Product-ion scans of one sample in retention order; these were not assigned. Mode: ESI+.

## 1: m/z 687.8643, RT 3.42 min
MZ = 229.155 268.140 383.227 480.280 481.282 496.755 618.309 631.323 631.823 687.864
Abund = 10 4 5 14 5 4 5 6 5 100

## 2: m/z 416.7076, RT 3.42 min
MZ = 70.065 110.071 120.080 198.111 212.107 235.119 263.139 277.140 294.166 395.212
Abund = 43 100 46 88 49 34 57 85 72 33

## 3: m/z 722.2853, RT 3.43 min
MZ = 86.097 133.060 136.075 231.061 248.087 249.158 251.101 279.099 336.120 411.150
Abund = 11 38 100 34 57 12 20 18 14 26

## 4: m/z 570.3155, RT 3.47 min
MZ = 569.313 569.630 569.716 569.989 570.315
Abund = 100 2 1 2 43

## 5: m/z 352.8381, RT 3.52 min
MZ = 70.065 103.053 110.071 120.079 152.080 208.073 225.098 277.140 294.242 301.149
Abund = 20 9 100 33 12 10 31 10 15 9

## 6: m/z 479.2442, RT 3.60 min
MZ = 110.072 120.080 173.093 207.123 235.118 249.121 273.136 277.120 421.240 479.244
Abund = 6 24 4 4 12 4 3 4 8 100

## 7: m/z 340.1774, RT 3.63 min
MZ = 89.059 133.086 145.018 177.111 189.045 233.070 277.095 315.659 337.670 340.177
Abund = 100 61 25 30 32 37 30 25 61 84

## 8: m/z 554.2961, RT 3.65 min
MZ = 120.080 181.115 195.113 219.149 279.134 292.165 376.186 389.218 390.221 473.240
Abund = 56 42 73 42 91 49 58 100 26 28

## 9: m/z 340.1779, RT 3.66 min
MZ = 89.060 110.071 112.086 120.078 136.076 163.029 176.117 189.041 337.673 340.180
Abund = 100 50 26 34 22 26 25 36 23 74

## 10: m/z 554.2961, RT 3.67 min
MZ = 70.065 120.080 181.116 195.113 219.149 279.134 292.166 376.186 389.218 473.238
Abund = 27 59 49 74 41 90 47 54 100 25

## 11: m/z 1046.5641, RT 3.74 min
MZ = 438.234 512.286 535.287 536.288 632.338 633.341 729.391 730.393 876.458 1046.563
Abund = 21 11 51 14 39 14 100 41 13 81

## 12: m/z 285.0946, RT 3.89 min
MZ = 109.101 127.112 184.169 185.173 285.094
Abund = 3 22 100 4 14

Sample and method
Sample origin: Homo sapiens
Mass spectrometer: maXis
Preparation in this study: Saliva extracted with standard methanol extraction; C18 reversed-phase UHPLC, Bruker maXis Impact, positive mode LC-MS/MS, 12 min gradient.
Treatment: after tooth brushing
Material: saliva
Extract: methanol
Time: time point 2
Project: SEED - Saliva Metabolomics
